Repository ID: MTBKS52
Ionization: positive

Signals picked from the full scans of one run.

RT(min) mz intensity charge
17.36 663.607 4.5e1 -
17.36 694.647 3.9e1 -
17.36 702.634 3.8e1 -
17.36 146.985 2.6e1 -
17.36 393.288 1.5e1 -
17.37 568.535 7.1e1 1
17.37 619.547 4.6e1 -
17.37 530.810 1.8e1 -
17.38 652.622 6.9e1 -
17.38 577.506 4.8e1 -
17.38 455.289 3.4e1 -
17.38 598.578 3.2e1 -
17.38 535.468 3.1e1 -
17.38 1022.556 2.6e1 -
17.38 584.449 2.3e1 -
17.38 743.649 1.7e1 -
17.38 359.216 1.5e1 -
17.39 644.569 5.2e1 -
17.39 512.489 3.9e1 -
17.39 520.451 3.3e1 -
17.39 597.566 3.2e1 -
17.39 645.557 3.2e1 -
17.39 691.637 2.6e1 -
17.39 621.574 5.0e1 -
17.39 574.491 4.8e1 -
17.39 584.572 4.1e1 -
17.39 643.560 2.5e1 -
17.40 441.269 7.4e1 -
17.40 676.626 6.8e1 -
17.40 623.589 5.0e1 -
17.40 614.520 4.6e1 -
17.40 498.875 2.0e1 -
17.41 469.895 3.0e1 -
17.41 667.632 2.3e1 -
17.41 301.142 1.6e1 -
17.42 552.511 7.3e1 -
17.42 524.485 5.9e1 1
17.42 642.548 4.6e1 -
17.42 700.611 4.3e1 -
17.42 619.541 4.0e1 -
17.42 546.456 3.9e1 -
17.42 549.473 3.9e1 -
17.42 455.275 3.1e1 -
17.42 671.571 2.6e1 -
17.42 518.440 2.5e1 -
17.42 566.850 2.4e1 -
17.42 570.426 1.6e1 -
17.43 576.504 7.5e1 -
17.43 603.510 3.9e1 -
17.43 511.463 2.4e1 -
17.43 514.507 2.0e1 -
17.43 471.312 1.6e1 -
17.44 664.626 6.3e1 -
17.44 591.518 4.8e1 -
17.44 565.515 4.3e1 -
17.44 637.601 4.1e1 -
17.44 560.475 3.9e1 -
17.44 587.484 3.7e1 -
17.44 1001.382 3.6e1 1
17.44 767.439 3.5e1 -
17.44 583.545 3.2e1 -
17.44 523.466 2.7e1 -
17.44 215.118 2.3e1 -
17.45 548.485 6.2e1 -
17.45 680.642 4.7e1 -
17.45 702.622 4.7e1 1
17.45 704.647 4.1e1 -
17.45 1221.647 3.8e1 -
17.45 732.653 3.5e1 -
17.45 1222.629 2.7e1 -
17.45 609.559 4.6e1 -
17.45 647.566 4.3e1 -
17.45 706.656 3.4e1 -
17.45 698.612 3.0e1 -
17.45 933.436 2.8e1 -
17.45 521.451 2.7e1 -
17.45 468.424 1.5e1 -
17.46 1022.575 7.2e1 1
17.46 576.508 6.6e1 -
17.46 690.633 5.2e1 -
17.46 688.607 5.1e1 -
17.46 730.649 3.5e1 -
17.46 661.587 3.5e1 -
17.46 525.476 2.6e1 -
17.46 729.658 1.6e1 -
17.46 661.439 1.3e1 -
17.47 624.593 7.0e1 -
17.47 441.279 6.6e1 -
17.47 536.485 5.9e1 -
17.47 686.600 4.8e1 -
17.47 534.458 4.6e1 -
17.47 628.536 4.4e1 -
17.47 716.654 3.4e1 -
17.47 419.296 3.2e1 -
17.47 691.650 2.7e1 -
17.47 533.436 2.6e1 -
17.47 746.708 1.6e1 -
17.47 471.303 1.4e1 -
17.48 602.521 6.5e1 -
17.48 658.587 6.0e1 -
17.48 586.479 4.1e1 -
17.48 498.874 3.8e1 -
17.48 215.126 3.1e1 -
17.48 959.503 3.0e1 -
17.48 504.421 1.8e1 -
17.48 516.416 1.6e1 -
17.49 552.506 7.5e1 -
17.49 601.485 4.5e1 -
17.49 522.462 4.2e1 -
17.49 675.608 3.4e1 -
17.49 569.550 3.1e1 -
17.49 696.601 2.9e1 -
17.49 653.627 2.9e1 -
17.49 525.491 2.8e1 -
17.49 514.495 2.0e1 -
17.49 484.465 1.8e1 -
17.49 756.672 1.7e1 -
17.50 550.498 6.7e1 -
17.50 595.552 4.6e1 -
17.50 597.577 4.2e1 -
17.50 553.520 4.2e1 -
17.50 621.575 4.0e1 -
17.50 413.252 4.0e1 -
17.50 492.428 2.6e1 -
17.50 487.331 2.6e1 -
17.50 699.606 2.4e1 -
17.50 513.494 2.0e1 -
17.50 493.412 1.5e1 -
17.50 567.516 5.3e1 -
17.50 510.466 4.3e1 -
17.50 617.528 4.1e1 -
17.50 700.623 4.0e1 -
17.50 613.505 2.6e1 -
17.50 147.939 1.4e1 -
17.51 560.475 4.0e1 -
17.51 512.484 3.5e1 -
17.51 498.469 3.0e1 -
17.51 545.441 2.8e1 -
17.51 657.565 2.6e1 -
17.51 537.878 2.5e1 -
17.51 625.619 2.4e1 -
17.51 486.227 2.3e1 -
17.52 562.495 6.4e1 -
17.52 603.516 4.4e1 -
17.52 537.476 3.4e1 -
17.52 587.473 3.2e1 -
17.52 146.981 2.8e1 -
17.52 547.455 2.8e1 -
17.52 197.975 2.6e1 -
17.52 102.097 2.5e1 -
17.52 455.290 2.3e1 -
17.52 605.858 2.3e1 -
17.52 482.433 2.2e1 -
17.52 703.621 2.1e1 -
17.52 647.400 1.5e1 -
17.53 622.387 7.5e1 -
17.53 540.515 5.8e1 -
17.53 642.550 4.4e1 -
17.53 663.605 4.2e1 -
17.53 684.592 4.1e1 -
17.53 699.622 1.5e1 -
17.54 632.558 6.9e1 -
17.54 616.535 5.7e1 -
17.54 273.155 5.5e1 -
17.54 589.496 4.6e1 -
17.54 548.466 4.5e1 -
17.54 692.647 4.5e1 -
17.54 556.539 2.4e1 -
17.55 704.645 4.4e1 -
17.55 413.245 3.9e1 -
17.55 586.492 3.7e1 -
17.55 613.482 2.6e1 -
17.55 740.619 1.4e1 -
17.56 630.545 7.2e1 -
17.56 678.635 6.8e1 -
17.56 638.607 6.4e1 -
17.56 593.539 5.8e1 -
17.56 536.478 5.8e1 -
17.56 612.576 5.1e1 -
17.56 534.469 4.5e1 -
17.56 631.556 3.9e1 -
17.56 575.488 3.6e1 -
17.56 304.958 3.1e1 -
17.56 525.473 2.2e1 -
17.56 758.675 1.4e1 -
17.56 664.622 7.3e1 -
17.56 582.554 7.2e1 -
17.56 676.616 6.8e1 -
17.56 538.503 6.6e1 -
17.56 579.526 4.5e1 -
17.56 565.510 4.4e1 -
17.56 546.458 3.4e1 -
17.56 182.191 3.2e1 -
17.56 535.468 3.2e1 -
17.56 639.598 2.6e1 -
17.57 674.611 6.6e1 -
17.57 129.991 4.9e1 -
17.57 548.481 4.5e1 -
17.57 102.132 3.9e1 -
17.57 601.489 3.5e1 -
